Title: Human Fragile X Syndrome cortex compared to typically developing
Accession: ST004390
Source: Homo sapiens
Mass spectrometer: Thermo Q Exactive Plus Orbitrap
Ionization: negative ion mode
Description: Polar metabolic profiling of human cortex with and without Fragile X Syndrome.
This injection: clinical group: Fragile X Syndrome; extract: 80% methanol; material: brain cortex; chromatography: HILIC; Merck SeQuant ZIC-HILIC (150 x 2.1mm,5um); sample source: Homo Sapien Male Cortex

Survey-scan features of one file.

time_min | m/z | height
15.47 | 186.078 | 8.0e4
15.47 | 147.067 | 7.7e4
15.47 | 162.066 | 7.5e4
15.47 | 202.073 | 6.9e4
15.47 | 172.062 | 6.4e4
15.47 | 119.024 | 6.3e4
15.47 | 160.051 | 6.3e4
15.47 | 144.056 | 5.9e4
15.47 | 187.062 | 5.6e4
15.47 | 214.073 | 4.9e4
15.47 | 216.089 | 4.6e4
15.47 | 146.071 | 4.5e4
15.47 | 198.078 | 4.4e4
15.47 | 152.046 | 4.3e4
15.47 | 201.077 | 4.3e4
15.47 | 196.062 | 4.3e4
15.47 | 228.089 | 3.8e4
15.47 | 158.046 | 3.7e4
15.47 | 89.020 | 3.6e4
15.47 | 183.067 | 3.5e4
15.47 | 123.019 | 3.5e4
15.47 | 135.055 | 3.3e4
15.49 | 107.024 | 6.5e4
15.49 | 81.044 | 6.0e4
15.49 | 149.046 | 5.3e4
15.49 | 133.991 | 3.3e4
15.49 | 150.030 | 3.2e4
15.51 | 166.053 | 3.5e5
15.51 | 129.091 | 1.8e5
15.51 | 90.970 | 1.6e5
15.59 | 131.035 | 5.2e4
15.59 | 86.023 | 4.1e4
15.64 | 94.992 | 2.3e5
15.66 | 143.107 | 2.4e5
15.66 | 129.091 | 1.7e5
15.68 | 96.968 | 1.7e5
15.73 | 174.040 | 2.0e5
15.73 | 132.867 | 6.8e4
15.76 | 166.053 | 3.4e5
15.76 | 116.071 | 2.4e5
15.78 | 131.035 | 7.0e4
15.83 | 90.970 | 1.7e5
15.83 | 78.958 | 1.5e5
15.86 | 107.035 | 1.2e5
15.86 | 122.024 | 3.1e4
15.93 | 74.992 | 1.8e5
15.95 | 90.026 | 1.6e5
15.95 | 148.043 | 3.4e4
15.98 | 90.970 | 1.6e5
15.98 | 131.035 | 6.7e4
16.03 | 121.028 | 2.7e5
16.03 | 149.046 | 3.6e4
16.03 | 213.143 | 3.1e4
16.05 | 116.070 | 2.5e5
16.05 | 123.044 | 1.6e5
16.05 | 89.025 | 7.3e4
16.15 | 109.040 | 3.5e5
16.15 | 83.024 | 2.4e5
16.15 | 145.051 | 2.1e5
16.15 | 122.035 | 2.0e5
16.15 | 148.051 | 1.6e5
16.15 | 91.029 | 1.6e5
16.15 | 136.051 | 1.4e5
16.15 | 134.035 | 1.3e5
16.15 | 131.035 | 1.2e5
16.15 | 92.024 | 1.1e5
16.15 | 118.040 | 1.0e5
16.15 | 157.051 | 1.0e5
16.15 | 108.019 | 9.8e4
16.15 | 133.051 | 9.6e4
16.15 | 130.040 | 9.6e4
16.15 | 124.050 | 8.6e4
16.15 | 107.024 | 8.4e4
16.15 | 137.035 | 7.8e4
16.15 | 162.066 | 7.5e4
16.15 | 150.066 | 7.4e4
16.15 | 175.062 | 7.3e4
16.15 | 99.925 | 7.1e4
16.15 | 187.062 | 7.1e4
16.15 | 125.035 | 6.2e4
16.15 | 186.078 | 6.2e4
16.15 | 189.077 | 6.0e4
16.15 | 110.035 | 6.0e4
16.15 | 144.056 | 5.4e4
16.15 | 116.024 | 5.4e4
16.15 | 133.040 | 5.2e4
16.15 | 139.050 | 4.8e4
16.15 | 138.066 | 4.2e4
16.15 | 135.030 | 4.1e4
16.15 | 146.035 | 3.9e4
16.15 | 152.046 | 3.4e4
16.15 | 151.050 | 3.4e4
16.15 | 97.039 | 3.4e4
16.15 | 123.019 | 3.2e4
16.15 | 166.061 | 3.1e4
16.17 | 94.992 | 2.9e5
16.17 | 129.091 | 1.9e5
16.20 | 74.992 | 1.8e5
16.25 | 121.028 | 2.7e5
16.25 | 116.070 | 2.0e5
16.25 | 90.970 | 1.8e5
16.27 | 94.992 | 2.9e5
16.27 | 174.040 | 1.2e5
16.39 | 94.992 | 2.8e5
16.39 | 145.051 | 1.4e5
16.39 | 124.050 | 6.9e4
16.39 | 119.024 | 6.0e4
16.39 | 189.078 | 5.7e4
16.39 | 187.062 | 5.2e4
16.39 | 173.046 | 4.7e4
16.39 | 144.056 | 4.3e4
16.39 | 110.024 | 3.8e4
16.39 | 152.046 | 3.6e4
